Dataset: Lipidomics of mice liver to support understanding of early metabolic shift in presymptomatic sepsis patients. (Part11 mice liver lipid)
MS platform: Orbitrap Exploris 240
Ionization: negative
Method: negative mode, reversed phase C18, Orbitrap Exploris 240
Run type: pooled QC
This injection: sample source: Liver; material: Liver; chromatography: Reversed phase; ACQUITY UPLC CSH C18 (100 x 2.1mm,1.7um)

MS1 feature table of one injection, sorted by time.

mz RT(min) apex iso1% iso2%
733.176 6.51 1.0e6 - -
851.121 6.51 6.6e5 - -
781.067 6.51 6.5e5 - -
639.092 6.51 6.4e5 - -
868.047 6.51 6.1e5 81 -
812.118 6.51 4.9e5 - -
768.091 6.51 4.7e5 - -
771.145 6.52 1.3e6 64 -
227.495 6.52 5.9e5 - -
783.063 6.52 5.9e5 - -
684.142 6.52 5.8e5 - -
768.189 6.52 4.6e5 - -
871.047 6.52 4.6e5 - -
775.141 6.52 4.5e5 - -
203.074 6.53 9.7e5 - -
569.087 6.53 6.8e5 - -
831.047 6.53 5.2e5 - -
819.140 6.53 4.8e5 - -
663.108 6.54 1.2e6 - -
823.063 6.54 1.0e6 - -
740.546 6.54 8.7e5 - -
850.122 6.54 7.1e5 - -
524.080 6.54 7.1e5 - -
310.931 6.54 6.1e5 - -
750.164 6.54 5.9e5 - -
879.077 6.54 5.1e5 - -
440.889 6.54 4.9e5 - -
201.071 6.55 9.4e5 - -
568.088 6.55 7.5e5 - -
227.492 6.55 5.4e5 - -
744.151 6.55 4.1e5 - -
788.546 6.56 7.0e5 - -
832.090 6.58 1.2e6 - -
896.086 6.58 3.7e5 - -
569.195 6.60 1.2e6 27 58
550.182 6.60 1.1e6 - -
558.215 6.60 8.5e5 - -
556.218 6.61 1.4e6 - -
421.226 6.61 2.7e5 - -
434.871 6.61 2.5e5 - -
600.224 6.61 2.4e5 - -
931.677 6.61 2.3e5 - -
215.869 6.61 2.2e5 - -
248.900 6.61 1.8e5 - -
249.978 6.62 9.2e5 - -
235.926 6.62 4.2e5 - -
1039.080 6.62 4.0e5 - -
239.949 6.62 3.9e5 - -
372.901 6.62 3.7e5 - -
378.918 6.62 3.3e5 - -
248.960 6.63 2.6e5 - -
638.834 6.63 1.5e5 - -
545.347 6.63 1.4e5 - -
590.333 6.64 4.3e5 - -
597.304 6.64 3.8e5 - -
288.936 6.64 3.4e5 - -
325.184 6.64 2.7e5 - -
508.876 6.64 2.3e5 - -
869.184 6.64 2.0e5 - -
217.865 6.64 1.8e5 - -
219.845 6.65 2.1e5 - -
868.187 6.65 2.0e5 - -
563.334 6.65 1.7e5 48 -
737.537 6.65 1.5e5 - -
1095.218 6.66 3.1e5 96 82
1019.202 6.66 1.4e5 85 55
815.554 6.67 3.7e5 48 -
221.025 6.68 1.1e6 - -
877.524 6.68 2.2e5 53 -
971.172 6.68 1.7e5 31 -
228.960 6.68 1.7e5 - -
883.540 6.68 1.5e5 - -
931.133 6.69 4.2e5 56 -
955.121 6.69 3.4e5 37 -
934.129 6.69 2.9e5 72 -
1038.482 6.69 1.8e5 73 -
870.185 6.69 1.4e5 - -
976.131 6.71 7.4e5 76 65
962.079 6.71 4.3e5 93 81
967.105 6.71 2.8e5 - -
1041.486 6.71 2.1e5 - -
982.227 6.71 1.4e5 80 -
712.492 6.72 4.2e5 52 -
970.494 6.72 2.5e5 - -
790.534 6.72 2.0e5 76 -
225.025 6.72 1.8e5 - -
993.491 6.72 1.4e5 - -
996.492 6.72 1.4e5 - -
297.047 6.73 6.0e5 - -
842.531 6.73 5.8e5 - -
903.524 6.73 3.9e5 - -
240.059 6.73 3.2e5 - -
954.123 6.73 3.2e5 - -
743.138 6.73 3.0e5 - -
865.161 6.73 2.7e5 55 -
997.502 6.73 1.7e5 - -
1048.504 6.74 8.0e5 - -
909.552 6.74 5.0e5 65 21
982.524 6.74 4.5e5 35 -
745.117 6.74 2.9e5 - -
224.028 6.74 2.4e5 - -
746.118 6.74 2.4e5 - -
387.097 6.74 2.2e5 40 -
841.535 6.75 6.7e5 - -
934.521 6.75 4.8e5 - -
655.067 6.75 4.4e5 62 50
607.328 6.75 2.6e5 50 -
747.116 6.75 2.6e5 - -
241.057 6.75 2.4e5 - -
925.129 6.75 1.4e5 - -
653.089 6.75 1.4e5 - -
965.543 6.76 2.8e5 57 -
936.532 6.76 1.6e5 - -
461.116 6.76 1.6e5 - -
863.537 6.76 1.5e5 - -
803.195 6.77 7.9e5 60 46
979.130 6.77 2.7e5 - -
1037.494 6.77 2.0e5 - -
1042.491 6.77 1.7e5 - -
299.026 6.77 1.5e5 - -
491.359 6.78 3.0e5 - -
843.534 6.78 2.9e5 31 -
1050.511 6.78 1.9e5 - -
971.496 6.78 1.7e5 - -
902.522 6.79 6.5e5 - -
867.549 6.79 4.8e5 70 -
964.540 6.79 3.6e5 - -
1002.507 6.79 1.9e5 - -
372.066 6.79 1.8e5 - -
985.541 6.79 1.7e5 - -
840.531 6.80 1.3e6 - -
801.126 6.80 8.5e5 77 -
849.111 6.80 5.4e5 77 59
935.528 6.80 3.0e5 - -
891.176 6.80 2.6e5 75 -
1055.534 6.80 2.5e5 62 -
904.526 6.80 1.6e5 - -
493.242 6.81 1.0e6 31 -
1049.508 6.81 5.2e5 - -
806.495 6.81 2.1e5 47 -
1054.522 6.81 2.1e5 - -
639.037 6.81 1.9e5 51 -
1178.463 6.81 1.6e5 - -
998.494 6.81 1.6e5 - -
298.047 6.81 1.5e5 - -
986.534 6.82 8.4e5 59 -
371.066 6.82 5.1e5 - -
875.145 6.82 4.6e5 - -
908.518 6.82 4.5e5 - -
876.145 6.82 4.2e5 - -
984.538 6.82 2.2e5 - -
921.557 6.82 2.1e5 - -
445.085 6.82 1.9e5 - -
1110.475 6.83 2.8e5 59 33
976.505 6.83 1.7e5 44 -
1116.493 6.85 2.9e5 54 36
729.085 6.85 2.1e5 - -
750.529 6.85 1.8e5 58 -
1146.093 6.85 1.8e5 96 -
1064.485 6.85 1.8e5 73 -
965.158 6.85 1.7e5 94 -
249.978 6.86 7.7e5 - -
931.130 6.86 7.3e5 72 62
235.926 6.86 6.9e5 - -
1039.079 6.86 6.0e5 77 39
1038.079 6.86 5.4e5 - -
225.897 6.86 4.2e5 - -
239.949 6.86 4.2e5 - -
814.560 6.86 4.1e5 - -
950.176 6.86 3.6e5 - -
215.868 6.86 3.4e5 - -
966.102 6.86 2.3e5 74 82
828.095 6.86 2.0e5 - -
952.137 6.86 1.8e5 - -
929.131 6.87 7.5e5 - -
956.150 6.87 5.0e5 74 79
1028.051 6.87 3.5e5 78 100
1055.045 6.87 1.7e5 89 91
930.132 6.88 7.2e5 - -
909.249 6.88 1.8e5 88 66
800.140 6.88 1.8e5 - -
1145.093 6.88 1.7e5 - -
799.137 6.91 2.5e5 - -
228.960 6.91 2.2e5 - -
951.176 6.93 2.0e5 - -
346.018 6.94 4.9e5 - -
1082.168 6.94 3.1e5 - -
1095.219 6.94 1.6e5 88 100
782.637 6.96 5.5e5 49 14
1083.155 6.96 3.5e5 71 59
252.997 6.96 2.7e5 - -
877.124 6.97 9.5e5 81 76
967.173 6.97 7.4e5 90 79
1142.509 6.97 1.6e5 57 -
1029.230 6.97 1.4e5 48 -
944.563 6.98 1.2e6 51 17
1006.533 6.98 5.9e5 65 27
866.547 6.98 3.8e5 - -
1012.550 6.98 3.6e5 58 16
928.538 6.98 2.2e5 - -
986.470 6.98 1.9e5 64 32
1005.151 6.98 1.9e5 - -
924.499 6.98 1.8e5 58 34
1004.151 6.98 1.5e5 - -
306.937 6.98 1.4e5 - -
1074.521 6.99 3.4e5 64 -
918.481 6.99 3.1e5 45 28
923.130 6.99 1.8e5 77 -
893.564 6.99 1.5e5 46 -
299.002 7.00 6.8e5 - -
856.510 7.00 4.3e5 63 -
1081.167 7.00 2.8e5 - -
1003.150 7.00 1.5e5 - -
271.007 7.01 1.6e5 - -
341.049 7.02 4.8e5 - -
204.974 7.03 2.0e5 - -
871.184 7.03 1.8e5 60 -
254.957 7.03 1.6e5 - -
219.845 7.04 3.3e5 - -
712.492 7.04 2.3e5 50 -
207.837 7.04 1.6e5 - -
750.506 7.04 1.6e5 - -
221.842 7.05 2.4e5 - -
873.158 7.06 2.8e5 81 -
242.943 7.09 4.4e5 - -
378.918 7.09 1.5e5 - -
288.936 7.10 2.4e5 25 -
310.931 7.10 1.8e5 - -
502.859 7.10 1.5e5 - -
508.876 7.10 1.4e5 - -
304.914 7.11 8.0e5 - -
886.060 7.11 3.2e5 53 -
440.889 7.11 2.4e5 - -
372.901 7.11 1.9e5 - -
790.539 7.12 2.2e5 50 -
898.087 7.13 1.3e6 56 50
896.089 7.13 1.2e6 68 -
859.198 7.13 9.4e5 71 69
888.061 7.13 3.8e5 73 62
906.502 7.13 1.8e5 62 -
912.518 7.13 1.4e5 42 -
844.532 7.14 4.0e5 46 11
901.246 7.14 3.9e5 63 42
815.232 7.14 3.4e5 74 54
931.202 7.14 1.6e5 77 47
906.118 7.15 1.3e6 71 84
937.176 7.15 7.0e5 63 64
933.129 7.15 3.7e5 88 69
855.134 7.15 2.7e5 75 41
956.102 7.15 2.4e5 69 84
854.139 7.15 2.4e5 - -
853.134 7.15 2.3e5 - -
948.071 7.15 1.9e5 55 52
946.070 7.15 1.6e5 78 -
916.147 7.16 6.5e5 72 52
931.149 7.16 3.3e5 67 -
930.200 7.16 1.6e5 - -
1083.495 7.17 4.3e5 59 -
943.507 7.17 2.1e5 - -
1005.497 7.17 1.6e5 - -
1151.481 7.17 1.5e5 - -
863.161 7.18 1.1e6 71 64
1021.522 7.18 3.6e5 59 27
1001.519 7.18 3.1e5 49 23
983.518 7.18 2.7e5 49 -
969.510 7.18 2.0e5 60 -
745.119 7.18 1.6e5 - -
727.107 7.20 9.8e5 68 51
1015.507 7.20 8.9e5 52 19
895.154 7.20 6.0e5 51 -
893.154 7.21 7.3e5 - -
231.932 7.21 2.2e5 - -
801.127 7.22 4.7e5 72 65
224.028 7.22 2.0e5 - -
343.994 7.22 1.9e5 - -
445.084 7.23 2.3e5 38 -
804.105 7.23 2.1e5 73 -
897.152 7.23 1.7e5 46 -
223.028 7.24 1.4e6 - -
297.047 7.24 1.0e6 - -
1031.229 7.24 2.0e5 - -
387.097 7.24 2.0e5 - -
239.060 7.25 1.2e6 - -
878.215 7.25 7.2e5 78 -
371.066 7.25 7.1e5 39 20
1028.233 7.25 5.3e5 101 55
299.026 7.25 2.2e5 20 -
298.047 7.25 1.9e5 - -
225.025 7.25 1.5e5 - -
241.057 7.25 1.5e5 - -
1027.231 7.26 5.1e5 - -
902.591 7.26 2.0e5 56 -
240.059 7.26 1.9e5 - -
877.214 7.27 7.9e5 - -
201.071 7.27 2.0e5 - -
763.601 7.27 1.9e5 - -
819.533 7.27 1.5e5 - -
299.044 7.27 1.4e5 - -
313.078 7.28 7.9e5 23 12
685.481 7.28 4.2e5 - -
491.359 7.28 4.0e5 - -
908.439 7.28 1.7e5 - -
952.144 7.28 1.7e5 - -
880.213 7.29 3.2e5 54 25
951.144 7.29 1.7e5 - -
861.478 7.29 1.6e5 43 -
889.251 7.30 5.5e5 77 72
876.490 7.30 2.7e5 59 -
846.470 7.30 2.5e5 62 -
826.477 7.30 2.5e5 - -
461.116 7.30 1.7e5 - -
339.200 7.30 1.5e5 - -
892.465 7.32 1.3e6 54 17
956.517 7.32 1.0e6 57 22
969.172 7.32 3.5e5 62 -
911.569 7.32 2.6e5 49 -
421.226 7.32 2.1e5 - -
925.486 7.32 2.0e5 32 -
686.485 7.32 1.8e5 - -
762.625 7.32 1.7e5 - -
492.362 7.33 1.5e5 - -
816.530 7.34 6.5e5 48 45
898.482 7.34 4.6e5 48 25
860.474 7.34 3.2e5 - -
878.524 7.34 2.9e5 60 29
896.487 7.34 2.4e5 52 -
1022.423 7.34 1.6e5 - -
907.432 7.34 1.5e5 - -
877.125 7.35 5.9e5 - -
879.125 7.35 5.0e5 49 31
962.535 7.35 3.8e5 57 16
968.174 7.35 3.5e5 - -
940.539 7.35 1.8e5 73 -
882.454 7.35 1.6e5 35 -
1086.475 7.35 1.5e5 - -
960.452 7.36 4.9e5 50 -
1024.504 7.36 4.3e5 50 18
820.466 7.36 2.8e5 55 41
910.524 7.36 2.2e5 - -
1028.440 7.36 1.8e5 49 -
946.493 7.37 1.4e5 56 -
210.950 7.38 1.4e6 - -
493.242 7.38 9.6e5 27 -
346.018 7.38 3.9e5 - -
207.976 7.38 2.9e5 - -
843.550 7.38 2.8e5 - -
884.518 7.38 1.9e5 - -
228.960 7.38 1.5e5 - -
746.512 7.38 1.4e5 - -
256.955 7.39 1.3e6 - -
221.025 7.39 8.7e5 - -
299.002 7.39 5.5e5 - -
341.049 7.40 2.4e5 - -
219.845 7.40 2.0e5 - -
221.842 7.40 1.6e5 - -
252.997 7.41 2.2e5 - -
1043.174 7.41 1.7e5 - -
271.007 7.41 1.5e5 - -
1051.524 7.41 1.4e5 - -
304.914 7.42 4.0e5 - -
607.139 7.42 2.3e5 52 49
844.550 7.42 2.0e5 - -
1044.175 7.42 1.9e5 - -
952.180 7.44 5.9e5 - -
962.470 7.44 1.6e5 - -
865.575 7.44 1.5e5 - -
920.562 7.45 1.1e6 53 -
893.170 7.45 8.2e5 - -
857.515 7.45 6.5e5 51 -
922.075 7.45 6.1e5 82 104
986.469 7.45 3.9e5 48 -
855.134 7.45 3.5e5 55 -
988.549 7.45 3.5e5 - -
842.548 7.45 3.4e5 - -
1050.519 7.45 2.7e5 - -
886.492 7.45 1.9e5 - -
892.173 7.46 7.5e5 - -
918.481 7.46 6.7e5 55 21
982.534 7.46 5.3e5 66 -
655.090 7.46 3.2e5 - -
858.188 7.46 2.5e5 131 -
920.205 7.46 2.5e5 - -
859.184 7.47 9.2e5 79 96
811.127 7.47 3.4e5 - -
894.489 7.47 2.2e5 - -
856.510 7.48 1.3e6 - -
743.228 7.48 1.3e6 - -
743.208 7.48 1.1e6 67 -
748.520 7.48 6.4e5 - -
918.206 7.48 3.9e5 - -
853.134 7.48 2.8e5 79 -
749.580 7.48 2.8e5 - -
744.562 7.48 2.8e5 - -
922.501 7.48 2.4e5 - -
653.086 7.49 1.3e6 - -
567.088 7.50 5.8e5 43 -
580.495 7.50 4.4e5 - -
521.083 7.50 4.4e5 - -
746.225 7.50 3.7e5 - -
956.123 7.50 2.2e5 - -
